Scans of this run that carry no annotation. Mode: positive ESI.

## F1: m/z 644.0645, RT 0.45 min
(336.258 100) | (479.893 89) | (581.908 89) | (452.878 85) | (457.408 81) | (558.905 81) | (457.935 77) | (603.014 73) | (469.115 69) | (641.535 69) | (408.817 65) | (527.819 62) | (569.971 62)

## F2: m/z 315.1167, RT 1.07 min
(149.056 100) | (150.064 21) | (213.004 21) | (149.025 11) | (150.916 9) | (227.951 8) | (159.014 8) | (275.906 8) | (259.023 7) | (297.900 7) | (208.121 7) | (267.896 7) | (232.958 6) | (236.951 6) | (276.904 6) | (274.997 5) | (105.029 5)

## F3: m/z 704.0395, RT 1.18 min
(644.012 100) | (645.010 17) | (646.020 11) | (601.989 4) | (143.051 4) | (600.767 3) | (657.980 3) | (643.857 3) | (404.818 3) | (585.056 3) | (399.061 3) | (570.760 3) | (579.055 3) | (636.745 3) | (656.871 3)

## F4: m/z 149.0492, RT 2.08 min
(105.029 100) | (130.970 66)

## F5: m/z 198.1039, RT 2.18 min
(198.103 100) | (128.949 11) | (158.954 9) | (139.068 7) | (169.952 6) | (80.944 6) | (154.058 6) | (175.969 5) | (177.030 5) | (95.083 4) | (174.969 4) | (155.030 3) | (168.963 3) | (137.093 3)

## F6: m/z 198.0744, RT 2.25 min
(138.062 100) | (198.077 81) | (156.962 48) | (150.021 34) | (110.068 33) | (84.954 24) | (191.039 23) | (146.958 18) | (176.967 18) | (174.967 17)

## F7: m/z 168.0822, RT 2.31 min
(168.084 100) | (84.957 15) | (102.970 7) | (123.072 7) | (151.006 7) | (137.063 6) | (149.024 5) | (143.995 5) | (84.943 5) | (137.034 4)

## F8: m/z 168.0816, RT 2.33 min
(168.081 100) | (84.952 26) | (127.970 14) | (125.092 12) | (143.994 11) | (152.103 9) | (125.978 8) | (150.961 8) | (155.102 6) | (89.055 5)

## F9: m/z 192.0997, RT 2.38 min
(192.101 100) | (167.978 9) | (186.232 6) | (170.955 5) | (186.816 5)

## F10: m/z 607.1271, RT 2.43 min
(337.104 100) | (338.108 39) | (293.012 27) | (505.471 11) | (508.928 8) | (448.942 7) | (579.018 7) | (325.202 6) | (293.040 6) | (442.807 5) | (463.910 5) | (166.930 5) | (314.986 5) | (516.855 5) | (535.347 5) | (397.034 4) | (398.907 4) | (450.922 4) | (544.914 4) | (554.910 4)

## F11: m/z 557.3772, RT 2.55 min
(261.202 100) | (262.203 18) | (557.377 14) | (261.160 8) | (261.249 6) | (511.857 5) | (260.202 5) | (368.817 5) | (416.924 5) | (450.898 5) | (422.947 5) | (470.810 5) | (495.170 4) | (199.111 4) | (401.098 4) | (438.910 4) | (468.849 4) | (536.887 4)

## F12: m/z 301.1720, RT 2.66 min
(301.173 100) | (286.150 13) | (271.125 9) | (243.130 4) | (271.159 2) | (287.155 2) | (299.156 2) | (220.978 2) | (280.798 2) | (229.095 1) | (218.933 1) | (265.030 1) | (244.130 1) | (150.064 1) | (283.130 1) | (239.151 1) | (120.082 1) | (288.161 1) | (201.099 1) | (214.093 1) | (281.055 1) | (243.165 1)

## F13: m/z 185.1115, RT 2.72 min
(185.112 100) | (163.936 13) | (163.111 12) | (163.000 7) | (181.978 7) | (181.928 6) | (170.952 5) | (79.016 5) | (167.096 4) | (181.012 3)

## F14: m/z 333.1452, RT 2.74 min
(333.145 100) | (182.062 26) | (331.130 17) | (150.087 10) | (300.162 8) | (152.086 7) | (149.056 4) | (183.064 3) | (120.077 3) | (151.096 2) | (168.099 2) | (136.071 1) | (184.064 1) | (299.163 1) | (301.164 1) | (316.113 1) | (285.143 1) | (118.058 1) | (138.068 1) | (164.023 1) | (283.156 1) | (271.946 1)

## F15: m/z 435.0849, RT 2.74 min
(355.129 100) | (331.129 75) | (435.085 70) | (356.128 27) | (353.118 16) | (332.140 12) | (205.032 11) | (298.152 6) | (283.125 6) | (318.807 6) | (137.040 5) | (181.052 5) | (242.042 5) | (399.055 5) | (273.155 5) | (192.975 5) | (142.040 4) | (270.922 4) | (299.161 4) | (360.976 4) | (392.931 4) | (244.905 4)

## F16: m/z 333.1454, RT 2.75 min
(333.144 100) | (182.062 23) | (331.130 20) | (150.087 9) | (152.086 8) | (151.095 7) | (149.056 6) | (300.166 5) | (120.077 4) | (183.065 3) | (168.099 3) | (283.125 2) | (301.162 2) | (137.079 2) | (166.031 2) | (204.985 1) | (270.917 1) | (227.122 1) | (316.091 1) | (182.032 1) | (232.928 1) | (258.135 1)

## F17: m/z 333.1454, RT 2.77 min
(333.145 100) | (331.128 68) | (149.054 56) | (182.062 46) | (150.089 29) | (120.078 23) | (152.088 20) | (105.025 9) | (153.100 9) | (184.058 9) | (211.018 8) | (148.886 8) | (253.113 8) | (249.004 8) | (137.076 7) | (227.015 7) | (283.133 7) | (331.227 7) | (250.933 7) | (300.166 6) | (196.915 6) | (196.940 6)

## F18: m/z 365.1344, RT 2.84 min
(365.136 100) | (150.087 43) | (184.097 42) | (152.087 39) | (168.099 28) | (214.054 23) | (167.095 21) | (120.076 20) | (198.035 18) | (151.091 14) | (280.942 13) | (182.046 11) | (185.100 9) | (138.034 9) | (153.052 9) | (155.020 8) | (342.958 8) | (335.110 8) | (152.066 7) | (285.974 7) | (300.889 7) | (166.084 7)

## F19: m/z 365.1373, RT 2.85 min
(365.135 100) | (214.052 27) | (150.089 25) | (168.101 19) | (152.084 18) | (182.042 14) | (184.092 13) | (198.036 12) | (279.795 11) | (238.912 10) | (347.888 8) | (122.107 8) | (84.955 7) | (206.038 7) | (169.115 7) | (234.930 7) | (120.077 6) | (200.059 6) | (271.951 6) | (293.939 6) | (299.140 6) | (305.243 6)

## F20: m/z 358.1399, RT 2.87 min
(358.140 100) | (300.165 28) | (152.087 23) | (284.140 16) | (299.162 12) | (296.888 11) | (165.095 10) | (285.145 9) | (279.948 8) | (196.888 8) | (254.902 8) | (356.266 7) | (317.899 7) | (352.389 7) | (259.805 7) | (298.151 7) | (246.978 6) | (195.059 6) | (297.011 6) | (236.906 6) | (271.169 5) | (332.957 5)

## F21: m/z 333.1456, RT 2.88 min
(333.146 100) | (182.061 27) | (152.087 13) | (150.089 9) | (300.164 6) | (151.095 3) | (183.063 3) | (168.099 2) | (136.071 2) | (149.057 2) | (120.075 1) | (299.155 1) | (301.169 1) | (184.059 1) | (166.030 1) | (331.131 1) | (93.063 1)

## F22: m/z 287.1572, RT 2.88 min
(287.159 100) | (272.137 31) | (244.921 12) | (265.078 11) | (174.958 9) | (223.121 8) | (216.059 7) | (254.121 7) | (255.111 7) | (245.150 7) | (262.944 7) | (222.966 5) | (237.878 5) | (244.978 5) | (251.156 5)

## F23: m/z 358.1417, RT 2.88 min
(358.141 100) | (285.137 39) | (300.165 39) | (286.146 16) | (299.157 14) | (257.147 11) | (315.078 9) | (301.201 8) | (163.069 7) | (98.054 6) | (302.222 6) | (90.971 5) | (256.139 5) | (293.058 5) | (302.135 5)

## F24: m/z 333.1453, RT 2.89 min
(333.145 100) | (182.061 24) | (150.087 9) | (152.087 9) | (300.166 7) | (151.096 4) | (120.077 3) | (183.062 2) | (168.098 2) | (301.170 1) | (184.057 1) | (136.073 1) | (299.158 1) | (153.086 1) | (149.055 1) | (285.138 1)

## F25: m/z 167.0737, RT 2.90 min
(151.096 100) | (136.072 59) | (140.033 10) | (137.074 8) | (150.088 6) | (152.099 6) | (167.071 4) | (122.091 4) | (84.954 3) | (121.085 2) | (120.075 1) | (125.981 1) | (109.074 1)

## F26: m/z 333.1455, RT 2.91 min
(333.146 100) | (182.061 24) | (152.086 10) | (150.087 7) | (300.165 6) | (151.095 4) | (183.061 3) | (168.100 2) | (120.076 2) | (299.158 1) | (301.171 1) | (136.072 1) | (166.029 1) | (285.140 1) | (153.086 1) | (331.131 1) | (184.054 1) | (149.060 1) | (284.136 1)

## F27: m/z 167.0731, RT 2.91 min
(151.095 100) | (136.072 62) | (150.088 13) | (137.073 6) | (122.092 5) | (152.098 5) | (125.981 5) | (140.030 5) | (84.955 3) | (161.998 3) | (167.073 3) | (121.073 2) | (141.035 2) | (143.988 2) | (148.073 2)

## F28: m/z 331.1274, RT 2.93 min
(182.062 100) | (331.131 74) | (150.089 50) | (152.089 40) | (300.165 33) | (151.096 31) | (168.103 25) | (149.058 11) | (120.077 8) | (244.931 6) | (136.068 6) | (294.138 5) | (166.032 5) | (179.025 5) | (181.785 5) | (288.981 5) | (296.855 5) | (327.268 5) | (150.068 4) | (210.900 4) | (291.017 4) | (227.997 4)

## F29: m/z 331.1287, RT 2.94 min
(150.088 100) | (331.132 79) | (182.061 49) | (149.059 49) | (300.163 29) | (152.097 27) | (120.077 27) | (149.030 17) | (264.945 13) | (152.887 13) | (255.130 13) | (287.008 13) | (318.928 10) | (166.037 9) | (210.951 9) | (190.896 9) | (302.145 9) | (151.094 8) | (197.034 8) | (267.989 8) | (314.067 8) | (211.099 7)

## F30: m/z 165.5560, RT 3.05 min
(84.954 100) | (126.061 96) | (148.070 94) | (125.056 61) | (155.047 55) | (118.058 41) | (157.044 41) | (104.029 35) | (100.055 35) | (125.980 33) | (143.988 31) | (137.061 27) | (119.936 22) | (143.062 21) | (106.066 20) | (147.070 19) | (164.003 18) | (147.039 17) | (144.069 17) | (127.059 16)

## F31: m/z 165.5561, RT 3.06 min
(148.069 100) | (84.954 80) | (138.066 80) | (126.034 71) | (125.054 68) | (142.060 55) | (129.039 42) | (88.948 41) | (125.955 36) | (137.010 32) | (140.040 32) | (101.012 27) | (149.061 27) | (100.053 24)

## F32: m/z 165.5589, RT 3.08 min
(84.953 100) | (143.997 69) | (147.072 56) | (125.053 53) | (139.086 53) | (156.044 49) | (151.093 42) | (148.075 39) | (132.977 37) | (153.044 36) | (138.986 27)

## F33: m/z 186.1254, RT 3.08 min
(163.113 100) | (181.124 35) | (145.102 13) | (127.085 10) | (161.093 9) | (76.995 8) | (143.957 7) | (84.953 6) | (141.957 6) | (165.111 6) | (139.075 5) | (144.988 4)

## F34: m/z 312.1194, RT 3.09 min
(312.117 100) | (149.056 8) | (277.156 5) | (235.115 3) | (251.128 2) | (230.065 2) | (261.190 2) | (208.097 2) | (273.051 2) | (203.060 2) | (244.079 2) | (268.919 2) | (277.017 2) | (176.116 2) | (283.832 2) | (261.005 1) | (275.140 1) | (306.888 1) | (231.072 1) | (243.068 1) | (310.102 1) | (251.033 1)

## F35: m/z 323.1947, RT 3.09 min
(323.199 100) | (287.221 14) | (227.136 13) | (213.126 10) | (171.082 8) | (248.978 8) | (241.167 7) | (159.070 7) | (199.107 6) | (195.045 6) | (212.952 5) | (204.030 5) | (214.126 5) | (228.142 5) | (235.107 5) | (164.918 4) | (123.031 4) | (215.142 4)

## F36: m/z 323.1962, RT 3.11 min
(323.194 100) | (213.124 18) | (227.144 16) | (287.214 11) | (171.081 10) | (199.114 7) | (140.000 5) | (257.192 4) | (223.032 4) | (277.084 3) | (75.099 3) | (215.127 3) | (265.217 3) | (214.130 3)

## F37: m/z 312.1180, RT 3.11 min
(312.119 100) | (149.060 11) | (229.067 6) | (292.195 6) | (277.145 4) | (204.882 4) | (152.977 4) | (182.102 3) | (287.058 3) | (210.928 3) | (271.090 3) | (159.016 2) | (190.846 2) | (273.031 2) | (273.953 2) | (294.911 2) | (162.998 2) | (213.004 2) | (218.074 2) | (219.068 2) | (273.885 2) | (274.100 2)

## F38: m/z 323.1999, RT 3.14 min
(323.197 100) | (213.121 20) | (220.989 12) | (159.073 11) | (175.081 11) | (227.137 11) | (202.104 10) | (159.020 9) | (75.094 9) | (274.995 8) | (162.999 7) | (279.090 7) | (233.954 7) | (272.888 7) | (213.007 6) | (200.098 6) | (204.888 6) | (240.903 6)

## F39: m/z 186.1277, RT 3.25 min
(163.112 100) | (145.100 44) | (127.089 40) | (181.122 38) | (186.127 22) | (164.115 15) | (127.145 13) | (144.989 10) | (99.079 10) | (116.991 9) | (84.955 8) | (146.962 8) | (97.039 8) | (89.036 7) | (148.979 7) | (98.980 7) | (181.012 6) | (75.017 5) | (107.048 5)

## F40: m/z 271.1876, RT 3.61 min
(271.188 100) | (144.965 11) | (229.070 9) | (258.936 8) | (150.925 8) | (135.003 7) | (242.936 7) | (248.901 7) | (83.014 7) | (230.112 7) | (187.940 6)

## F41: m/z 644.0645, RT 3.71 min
(166.923 100) | (478.806 79) | (433.474 60) | (468.817 60) | (494.902 60) | (156.994 57) | (281.152 55) | (411.018 52) | (337.225 50) | (500.794 50) | (80.926 48) | (497.902 48) | (508.905 48) | (640.223 48) | (312.767 45) | (488.911 45) | (369.963 43) | (236.995 40) | (468.033 40) | (512.786 40) | (484.170 38) | (484.878 38)

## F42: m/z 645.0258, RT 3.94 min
(645.018 100) | (510.966 81) | (423.836 70) | (376.997 59) | (270.886 57) | (136.998 54) | (197.009 54) | (542.838 51) | (568.437 51) | (580.814 51) | (250.825 49) | (522.840 49) | (547.114 49) | (637.981 49) | (437.864 46) | (478.162 46) | (581.984 46) | (274.908 43) | (437.929 43) | (528.313 43) | (538.975 43)

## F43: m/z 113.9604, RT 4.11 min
(113.960 100) | (90.942 10)

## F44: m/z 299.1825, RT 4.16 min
(299.183 100) | (186.918 6) | (284.291 6) | (238.971 5) | (196.932 5) | (182.911 4)

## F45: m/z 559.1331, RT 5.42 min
(559.131 100) | (357.069 8) | (373.103 4) | (225.062 4) | (299.055 3) | (301.070 2) | (372.097 2) | (374.102 2) | (356.074 1) | (223.058 1) | (290.050 1) | (374.075 1) | (371.127 1) | (184.884 1) | (227.038 1) | (283.024 1) | (285.007 1) | (356.113 1) | (185.892 1) | (371.102 1) | (447.099 1) | (519.017 1)

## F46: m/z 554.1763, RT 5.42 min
(371.097 100) | (355.072 73) | (223.061 70) | (373.093 33) | (372.106 28) | (297.078 26) | (224.068 25) | (299.062 24) | (281.047 23) | (285.009 22) | (551.630 22) | (356.062 19) | (552.642 18) | (550.625 17) | (357.083 11) | (225.036 10) | (341.002 10) | (359.025 9) | (300.058 9) | (500.108 9) | (192.976 9) | (357.051 8)

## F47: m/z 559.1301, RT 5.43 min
(559.131 100) | (373.102 5) | (299.065 3) | (357.072 3) | (223.061 3) | (300.065 3) | (301.065 2) | (224.057 2) | (288.011 2) | (267.999 2) | (375.118 2) | (226.034 2) | (229.005 1) | (275.023 1) | (372.105 1) | (372.130 1) | (225.068 1) | (356.103 1) | (173.039 1) | (226.053 1) | (358.072 1) | (281.038 1)

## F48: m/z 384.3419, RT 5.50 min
(338.340 100) | (139.106 17) | (339.341 17) | (321.314 16) | (323.339 11) | (349.347 10) | (226.214 8) | (341.127 8) | (245.183 8) | (273.897 7) | (114.083 7) | (264.896 7) | (322.311 7) | (253.084 7) | (268.257 7) | (303.289 7) | (323.142 7) | (342.132 7) | (137.132 6) | (304.311 6) | (142.122 6) | (245.901 6)

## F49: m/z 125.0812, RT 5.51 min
(125.079 100) | (102.950 21) | (116.968 19) | (83.055 12)

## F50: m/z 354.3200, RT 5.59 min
(331.303 100) | (313.293 38) | (332.309 20) | (117.068 19) | (295.274 12) | (296.287 11) | (314.286 11) | (101.042 9) | (349.308 9) | (102.032 8) | (111.120 8) | (113.074 8) | (329.929 7) | (127.144 6) | (184.068 6) | (253.080 6) | (335.279 6) | (96.011 6) | (167.182 6) | (332.779 6) | (75.019 6) | (95.014 6)

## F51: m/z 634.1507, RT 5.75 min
(634.150 100) | (225.062 10) | (356.062 8) | (358.071 7) | (287.005 7) | (373.086 6) | (271.979 5) | (447.119 5) | (360.059 5) | (374.130 5) | (420.724 5) | (433.766 5) | (357.069 5) | (359.084 4) | (357.908 4) | (372.112 4) | (565.993 4) | (223.065 4) | (594.955 4) | (618.159 4) | (618.580 4) | (226.059 3)

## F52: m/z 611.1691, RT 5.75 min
(371.102 100) | (355.070 71) | (223.064 43) | (357.069 31) | (356.070 25) | (372.098 25) | (285.009 23) | (167.053 12) | (299.061 11) | (225.040 10) | (373.095 9) | (286.000 9) | (374.101 9) | (359.072 8) | (267.009 8) | (239.092 8) | (358.074 8) | (341.014 8) | (329.159 7) | (358.054 7) | (297.086 6) | (429.087 6)

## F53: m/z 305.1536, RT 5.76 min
(305.157 100) | (119.957 8) | (267.160 7) | (258.068 6) | (193.014 6) | (210.816 6) | (262.855 5) | (186.954 5) | (262.887 5) | (303.121 5) | (300.908 5) | (221.886 5)

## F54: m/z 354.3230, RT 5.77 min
(331.302 100) | (354.318 44) | (313.293 32) | (332.308 12) | (131.085 12) | (129.069 7) | (99.061 6) | (233.075 6) | (315.294 6) | (83.017 6) | (115.944 6) | (349.308 6) | (79.014 5) | (161.095 5) | (183.170 4) | (313.180 4) | (145.103 4) | (178.137 4) | (295.293 4) | (91.040 4) | (238.081 4) | (191.142 4)

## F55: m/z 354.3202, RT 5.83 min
(331.303 100) | (354.317 53) | (313.296 27) | (332.307 27) | (147.084 19) | (131.084 12) | (314.283 12) | (125.130 9) | (270.233 8) | (149.094 8) | (333.303 8) | (224.991 7) | (77.053 7) | (127.068 7) | (268.256 7) | (145.099 7) | (97.095 6) | (227.755 6) | (83.078 6) | (147.064 6) | (170.101 6) | (182.867 6)

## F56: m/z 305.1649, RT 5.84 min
(209.893 100) | (282.902 89) | (237.897 79) | (280.882 68) | (252.899 58) | (232.874 50) | (261.098 47) | (270.912 45) | (272.899 45) | (262.832 42)

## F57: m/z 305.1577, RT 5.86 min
(305.157 100) | (280.905 23) | (262.886 11) | (252.902 8) | (234.897 8) | (80.943 7) | (282.900 7) | (220.880 6) | (232.879 6) | (203.881 6) | (223.868 6) | (303.141 6) | (253.908 5) | (303.190 5) | (218.905 4) | (300.905 4)

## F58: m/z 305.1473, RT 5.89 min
(282.894 100) | (280.899 98) | (303.146 36) | (252.905 34) | (191.066 31) | (195.854 31) | (284.889 30) | (262.847 26) | (300.923 26) | (204.859 25) | (270.896 25) | (132.069 23) | (226.866 22) | (252.934 22) | (280.840 22) | (130.998 18) | (237.914 18)

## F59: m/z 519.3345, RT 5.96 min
(347.176 100) | (459.303 88) | (403.240 56) | (348.178 31) | (404.245 30) | (460.301 27) | (291.116 16) | (235.049 16) | (482.286 11) | (303.157 11) | (405.250 10) | (292.136 10) | (101.054 7) | (293.121 7) | (336.381 7) | (225.143 6) | (262.192 6) | (190.899 6) | (264.973 6) | (461.308 6) | (425.716 6) | (421.308 6)

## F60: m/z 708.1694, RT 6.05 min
(708.168 100) | (357.067 16) | (373.099 14) | (374.100 12) | (371.107 11) | (355.075 10) | (375.087 10) | (432.093 9) | (359.042 9) | (297.086 7) | (431.081 7) | (301.067 7) | (505.114 6) | (244.850 6) | (299.082 6) | (356.071 6) | (559.512 6) | (430.085 6) | (521.139 5) | (522.132 5) | (692.826 5) | (207.029 5)

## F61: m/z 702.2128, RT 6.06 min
(371.101 100) | (445.119 55) | (372.100 51) | (355.070 46) | (223.062 38) | (429.085 37) | (297.080 33) | (373.100 31) | (356.073 24) | (446.118 23) | (299.062 23) | (357.071 17) | (281.054 15) | (374.103 15) | (359.028 13) | (430.089 13) | (447.119 12) | (225.045 12) | (285.004 12) | (207.027 9) | (300.061 8) | (167.051 8)

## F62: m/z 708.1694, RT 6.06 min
(708.169 100) | (373.093 12) | (447.119 9) | (355.071 8) | (357.069 8) | (374.094 7) | (431.090 6) | (430.099 6) | (358.063 6) | (465.141 5) | (299.066 5) | (356.074 4) | (301.058 4) | (365.972 4) | (429.078 4) | (688.190 4) | (283.058 4) | (371.095 4) | (449.129 4) | (622.039 4) | (287.004 4) | (302.099 4)

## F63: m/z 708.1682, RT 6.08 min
(708.170 100) | (373.096 34) | (357.061 29) | (267.999 19) | (372.099 16) | (448.116 16) | (223.071 15) | (298.086 15) | (358.084 14) | (207.035 13) | (358.063 13) | (447.115 13) | (281.048 12) | (650.843 11) | (446.118 10) | (313.166 10) | (502.990 10) | (359.075 10) | (682.008 10) | (297.088 9) | (225.049 9) | (267.160 9)

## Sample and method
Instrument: maXis
Sample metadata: run type: blank
Dataset: DrugMetabolism
